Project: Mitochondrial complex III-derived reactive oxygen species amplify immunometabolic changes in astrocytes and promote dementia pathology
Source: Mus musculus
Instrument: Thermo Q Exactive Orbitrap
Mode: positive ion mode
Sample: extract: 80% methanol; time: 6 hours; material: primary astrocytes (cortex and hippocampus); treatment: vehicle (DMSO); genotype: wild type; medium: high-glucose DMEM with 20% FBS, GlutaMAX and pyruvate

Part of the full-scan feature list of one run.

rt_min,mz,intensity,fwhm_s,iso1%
11.48,156.070,1.2e5,31,-
11.48,332.077,1.1e5,12,-
11.48,206.048,9.6e4,8,-
11.48,121.069,9.2e4,20,-
11.48,381.078,6.9e4,11,-
11.48,359.148,6.1e4,11,-
11.50,98.060,4.7e5,6,-
11.50,170.042,3.2e5,12,-
11.50,192.024,3.1e5,13,-
11.50,304.100,2.6e5,11,-
11.50,295.113,2.3e5,9,-
11.50,226.037,2.0e5,11,-
11.50,290.171,1.8e5,13,-
11.50,130.045,1.8e5,12,-
11.50,457.096,1.7e5,9,-
11.50,234.144,1.2e5,14,-
11.50,471.140,1.2e5,11,-
11.50,206.102,8.4e4,15,-
11.50,125.082,7.1e4,75,-
11.50,493.108,5.8e4,12,-
11.52,365.104,2.8e5,12,-
11.52,270.064,2.2e5,12,-
11.52,761.587,2.1e5,66,-
11.52,162.066,2.1e5,16,-
11.52,261.155,1.8e5,11,-
11.52,172.060,1.8e5,13,-
11.52,332.038,1.5e5,12,-
11.52,310.112,9.9e4,7,-
11.52,180.086,9.3e4,56,-
11.52,432.145,7.8e4,11,-
11.52,452.187,7.6e4,7,-
11.52,168.052,6.8e4,58,-
11.52,731.605,6.4e4,14,-
11.52,479.078,5.6e4,8,-
11.52,75.031,4.7e4,9,-
11.52,132.056,3.9e4,7,-
11.54,207.078,2.2e5,68,-
11.54,169.058,2.1e5,33,-
11.54,414.160,1.1e5,11,-
11.54,162.062,9.1e4,14,-
11.54,788.613,8.8e4,18,-
11.54,782.567,7.8e4,23,-
11.54,730.236,6.8e4,13,-
11.54,513.110,6.0e4,13,-
11.54,199.119,5.4e4,7,-
11.54,318.177,5.1e4,6,-
11.54,332.077,4.9e4,10,-
11.56,213.098,3.4e5,25,-
11.56,436.142,2.4e5,12,-
11.56,471.111,1.4e5,11,-
11.56,274.212,1.3e5,19,-
11.56,168.032,1.3e5,11,-
11.56,279.154,1.2e5,19,-
11.56,186.034,1.1e5,71,-
11.56,493.123,1.1e5,14,-
11.56,296.106,9.3e4,18,-
11.56,367.123,8.4e4,10,-
11.56,735.571,8.4e4,14,-
11.56,284.032,6.7e4,27,-
11.56,500.120,6.4e4,12,-
11.56,167.081,6.3e4,106,-
11.56,139.086,5.7e4,59,-
11.56,308.105,5.4e4,13,-
11.56,156.102,5.0e4,22,-
11.58,449.143,4.9e5,8,15
11.58,163.073,3.9e5,13,-
11.58,285.119,2.0e5,18,-
11.58,214.091,1.8e5,24,-
11.58,353.080,1.8e5,11,-
11.58,491.129,1.8e5,13,-
11.58,323.144,1.3e5,11,-
11.58,373.163,1.1e5,11,-
11.58,331.147,1.0e5,13,-
11.58,156.082,9.8e4,32,-
11.58,786.598,8.7e4,32,-
11.58,266.098,8.0e4,7,-
11.58,367.110,7.2e4,12,-
11.58,80.049,6.2e4,105,-
11.58,145.062,6.1e4,8,-
11.58,347.228,5.7e4,10,-
11.58,218.150,5.5e4,12,-
11.58,182.032,5.4e4,10,-
11.60,247.166,3.7e5,373,-
11.60,200.032,2.1e5,13,-
11.60,206.040,2.0e5,11,-
11.60,345.126,1.2e5,11,-
11.60,471.125,8.9e4,5,-
11.60,89.060,8.1e4,376,-
11.60,244.066,7.7e4,8,-
11.60,97.076,7.2e4,296,-
11.60,230.140,6.4e4,149,-
11.60,158.096,6.0e4,281,-
11.60,127.050,5.5e4,250,-
11.60,168.077,5.4e4,116,-
11.60,514.135,4.4e4,6,-
11.60,120.090,4.4e4,8,-
11.60,120.048,4.2e4,11,-
11.62,162.085,4.0e5,12,-
11.62,489.114,3.0e5,12,18
11.62,367.096,1.1e5,7,-
11.62,145.049,9.8e4,17,-
11.62,237.196,8.8e4,379,-
11.62,129.066,8.7e4,40,-
11.62,184.085,8.2e4,12,-
11.62,227.069,8.0e4,58,-
11.62,118.090,6.3e4,44,-
11.64,271.103,1.4e5,23,-
11.64,159.157,1.1e5,383,-
11.64,240.053,9.8e4,12,-
11.64,195.088,7.8e4,29,-
11.64,511.095,5.8e4,5,-
11.64,808.583,5.6e4,39,-
11.64,876.879,5.4e4,10,-
11.64,188.091,4.9e4,11,-
11.64,111.044,4.6e4,15,-
11.64,868.366,4.5e4,13,-
11.66,303.067,2.8e5,8,15
11.66,293.084,1.7e5,15,31
11.66,325.049,1.4e5,12,-
11.66,443.091,8.0e4,10,-
11.66,156.964,7.1e4,9,-
11.66,532.186,6.0e4,11,-
11.66,162.093,6.0e4,5,-
11.66,318.032,4.9e4,5,-
11.66,140.070,4.8e4,21,-
11.68,178.008,3.3e5,12,-
11.68,429.075,7.9e4,17,-
11.68,290.134,7.0e4,13,-
11.68,197.041,5.3e4,12,-
11.68,102.066,5.0e4,162,-
11.68,233.076,4.8e4,8,-
11.68,255.058,4.7e4,11,-
11.68,421.111,4.5e4,6,-
11.68,436.104,4.5e4,6,-
11.68,151.061,4.3e4,27,-
11.70,116.034,4.9e5,12,-
11.70,463.097,9.0e4,11,-
11.70,318.202,6.7e4,10,-
11.70,339.079,6.1e4,11,-
11.70,498.218,5.9e4,9,-
11.70,115.050,5.5e4,21,-
11.70,309.032,5.4e4,6,-
11.72,289.051,3.8e5,9,13
11.72,157.061,3.3e5,13,-
11.72,232.140,2.5e5,21,-
11.72,311.033,2.5e5,9,-
11.72,273.119,2.1e5,15,-
11.72,74.024,1.8e5,12,-
11.72,216.035,1.7e5,11,-
11.72,241.079,1.4e5,12,-
11.72,238.067,1.2e5,11,-
11.72,291.129,1.0e5,12,-
11.72,422.088,9.5e4,6,-
11.72,401.044,9.1e4,9,-
11.72,135.042,6.0e4,10,-
11.72,272.061,5.9e4,13,-
11.72,313.087,5.4e4,11,-
11.72,119.083,4.7e4,9,-
11.72,182.033,4.4e4,33,-
11.72,422.126,4.2e4,13,-
11.74,190.071,1.7e5,17,-
11.74,257.061,9.1e4,11,-
11.74,262.151,5.0e4,15,-
11.74,120.090,4.9e4,40,-
11.74,99.075,4.8e4,34,-
11.74,89.043,4.1e4,7,-
11.76,166.054,2.5e5,84,-
11.76,298.101,1.8e5,12,-
11.76,212.053,1.3e5,12,-
11.76,272.088,5.6e4,32,-
11.76,314.074,4.6e4,12,-
11.76,527.158,3.9e4,13,-
11.78,204.086,1.8e5,13,-
11.78,238.017,1.0e5,11,-
11.78,142.050,8.7e4,23,-
11.78,224.087,8.3e4,49,-
11.78,324.045,5.7e4,13,-
11.78,430.059,5.6e4,5,-
11.78,263.087,4.7e4,6,-
11.78,149.023,4.5e4,58,-
11.78,117.102,4.4e4,43,-
11.78,158.165,4.1e4,15,-
11.78,448.069,4.1e4,5,-
11.80,336.077,3.6e5,10,18
11.80,249.054,2.1e5,13,-
11.80,408.090,1.7e5,9,-
11.80,469.115,1.2e5,9,-
11.80,147.070,6.9e4,21,-
11.80,350.093,6.0e4,15,-
11.80,147.071,5.9e4,24,-
11.80,113.000,5.4e4,10,-
11.80,247.129,4.9e4,11,-
11.80,205.071,4.8e4,5,-
11.80,285.069,4.5e4,7,-
11.80,319.062,4.4e4,7,-
11.82,227.064,2.5e5,12,-
11.82,319.016,7.1e4,11,-
11.82,206.027,6.5e4,37,-
11.82,118.082,6.4e4,33,-
11.82,610.122,4.8e4,7,-
11.82,272.017,4.4e4,40,-
11.84,177.062,3.2e5,13,-
11.84,297.034,3.0e5,12,-
11.84,188.055,1.6e5,13,-
11.84,268.093,5.9e4,9,-
11.84,218.125,5.4e4,13,-
11.84,571.079,4.2e4,6,-
11.84,178.058,4.0e4,11,-
11.86,204.134,2.8e5,17,-
11.86,226.082,2.1e5,12,-
11.86,384.114,2.0e5,13,14
11.86,146.045,1.8e5,13,-
11.86,366.087,1.6e5,11,25
11.86,215.017,1.4e5,15,-
11.86,285.043,7.1e4,16,-
11.86,438.100,6.6e4,7,-
11.86,147.082,6.2e4,28,-
11.86,171.095,5.2e4,159,-
11.86,134.056,5.1e4,12,-
11.86,516.140,4.9e4,6,-
11.86,364.108,4.8e4,12,-
11.86,243.037,4.7e4,7,-
11.86,311.090,3.9e4,24,-
11.88,416.071,1.7e5,9,-
11.88,304.087,1.3e5,17,-
11.88,100.039,9.7e4,17,-
11.88,235.080,8.6e4,16,-
11.88,438.053,8.2e4,9,-
11.88,477.083,6.9e4,10,-
11.88,327.043,5.1e4,7,-
11.88,120.102,4.3e4,45,-
11.90,105.042,4.9e5,17,-
11.90,233.149,4.6e5,13,11
11.90,175.119,3.4e5,46,-
11.90,118.050,1.7e5,13,-
11.90,292.102,1.3e5,12,-
11.90,206.654,7.9e4,17,-
11.90,118.090,6.1e4,70,-
11.90,191.139,5.1e4,12,-
11.90,351.187,4.5e4,15,-
11.90,182.092,4.0e4,18,-
11.92,147.113,2.6e5,30,-
11.92,190.118,1.2e5,13,-
11.92,325.092,7.8e4,12,-
11.92,319.160,6.9e4,13,-
11.92,147.071,6.5e4,12,-
11.92,144.102,6.5e4,30,-
11.92,383.115,6.2e4,7,-
11.92,281.029,5.6e4,13,-
11.92,332.095,5.0e4,10,-
11.92,301.016,4.8e4,11,-
11.92,306.058,4.5e4,6,-
11.92,207.124,4.3e4,50,-
11.92,241.985,4.3e4,9,-
11.94,244.079,4.7e5,11,8
11.94,164.008,4.1e5,13,-
11.94,260.053,2.9e5,12,-
11.94,205.035,2.0e5,12,-
11.94,262.103,1.9e5,26,-
11.94,250.051,1.6e5,21,-
11.94,299.121,1.6e5,10,-
11.94,220.003,1.3e5,12,-
11.94,132.065,1.3e5,76,-
11.94,305.027,1.2e5,10,-
11.94,302.063,1.1e5,15,-
11.94,265.043,1.1e5,12,-
11.94,391.101,1.0e5,12,-
11.94,377.035,1.0e5,9,-
11.94,280.043,8.7e4,13,-
11.94,216.066,8.0e4,15,-
11.94,424.064,7.1e4,6,-
11.94,477.027,7.0e4,6,-
11.94,485.078,6.8e4,7,-
11.94,290.145,6.8e4,11,-
11.94,343.012,5.7e4,7,-
11.94,284.085,4.6e4,10,-
11.94,467.126,3.8e4,9,-
11.96,344.059,2.9e5,11,20
11.96,140.011,2.4e5,12,-
11.96,195.003,2.4e5,10,-
11.96,247.140,2.1e5,11,-
11.96,375.053,1.7e5,9,-
11.96,314.039,1.7e5,9,-
11.96,336.021,1.2e5,9,-
11.96,261.120,1.1e5,17,-
11.96,290.084,1.1e5,15,-
11.96,185.990,7.0e4,11,-
11.96,216.985,6.8e4,11,-
11.96,393.297,6.6e4,17,-
11.96,198.097,5.7e4,12,-
11.96,284.053,5.0e4,15,-
11.96,282.034,4.9e4,7,-
11.96,236.072,4.7e4,16,-
11.96,170.081,4.1e4,22,-
11.96,123.066,3.9e4,16,-
11.98,268.102,3.8e5,15,10
11.98,103.086,3.5e5,66,-
11.98,206.152,2.5e5,24,-
11.98,219.134,2.1e5,13,-
11.98,98.984,1.7e5,11,-
11.98,259.128,7.0e4,11,-
11.98,152.082,6.5e4,67,-
11.98,190.047,6.2e4,12,-
11.98,289.161,4.9e4,12,-
11.98,111.075,4.3e4,26,-
11.98,111.079,4.2e4,32,-
12.00,176.066,2.2e5,12,-
12.00,314.095,1.1e5,9,-
12.00,257.074,7.6e4,9,-
12.00,105.074,7.3e4,47,-
12.00,224.066,5.9e4,10,-
12.00,289.079,5.4e4,11,-
12.02,198.087,2.2e5,10,-
12.02,187.071,1.4e5,11,-
12.02,198.037,1.0e5,10,-
12.02,245.056,7.6e4,10,-
12.02,140.082,6.7e4,63,-
12.04,191.066,3.2e5,13,-
12.04,492.125,2.6e5,11,22
12.04,414.075,2.2e5,10,-
12.04,375.043,1.3e5,10,-
12.04,406.038,9.5e4,7,-
12.04,136.048,5.9e4,13,-
12.04,217.082,5.0e4,15,-
12.04,375.031,4.1e4,6,-
12.06,267.097,8.2e4,12,-
12.06,384.056,6.2e4,12,-
12.06,150.112,4.9e4,357,-
12.08,216.014,3.7e5,15,-
12.08,564.097,2.1e5,10,-
12.08,207.081,1.1e5,32,-
12.08,249.999,6.5e4,15,-
12.08,519.178,5.9e4,16,-
12.08,202.056,5.2e4,43,-
12.08,255.064,3.9e4,5,-
12.10,445.060,4.1e5,11,10
12.10,325.101,2.8e5,9,-
12.10,395.109,2.7e5,10,-
12.10,519.126,2.0e5,12,-
12.10,656.094,1.5e5,7,-
12.10,468.182,1.2e5,11,-
12.10,184.082,1.2e5,26,-
12.10,427.037,1.0e5,9,-
12.10,434.110,9.0e4,9,-
12.10,237.996,8.8e4,13,-
12.10,445.047,7.1e4,9,-
12.10,409.026,7.0e4,9,-
12.10,227.060,6.9e4,20,-
12.10,446.128,5.8e4,10,-
12.10,308.109,4.9e4,19,-
12.10,467.029,4.2e4,6,-
12.10,172.060,4.0e4,9,-
12.10,316.015,4.0e4,11,-
12.10,155.118,3.9e4,26,-
12.10,125.000,3.9e4,22,-
12.12,316.065,2.3e5,12,-
12.12,639.072,2.2e5,10,-
12.12,195.016,1.5e5,11,-
12.12,845.149,1.2e5,7,-
12.12,510.026,1.1e5,16,39
12.12,194.032,1.1e5,12,-
12.12,867.127,9.3e4,6,-
12.12,343.112,8.5e4,6,-
12.12,775.132,8.4e4,7,-
12.12,762.592,7.3e4,20,-
12.12,850.107,7.2e4,6,-
12.12,270.096,6.7e4,10,-
12.12,153.050,6.1e4,173,-
12.12,263.049,5.8e4,10,-
12.12,395.160,5.3e4,9,-
12.12,787.602,4.7e4,13,-
12.12,293.049,4.6e4,12,-
12.12,123.979,4.5e4,5,-
12.12,262.139,4.3e4,15,-
12.12,317.049,4.0e4,10,-
12.14,213.040,4.0e5,11,-
12.14,290.020,3.2e5,12,-
12.14,275.038,1.8e5,12,-
12.14,491.032,1.7e5,12,-
12.14,483.045,1.1e5,9,-
12.14,826.189,1.0e5,11,-
12.14,263.054,7.4e4,16,-
12.14,813.682,6.6e4,29,58
12.14,138.066,5.9e4,61,-
12.14,185.059,5.7e4,37,-
12.14,315.079,5.5e4,7,-
12.14,808.584,5.4e4,13,-
12.14,153.066,5.2e4,376,-
12.14,261.108,5.1e4,16,-
12.14,160.097,4.7e4,47,-
12.14,812.611,4.3e4,13,-
12.16,535.094,6.2e4,11,-
12.16,122.995,4.7e4,10,-
12.16,441.145,4.2e4,9,-
12.19,263.087,7.9e4,11,-
12.19,226.073,7.4e4,50,-
12.19,176.092,4.3e4,41,-
12.19,340.123,4.1e4,12,-
12.21,295.149,4.5e5,37,13
12.21,324.128,2.7e5,11,14
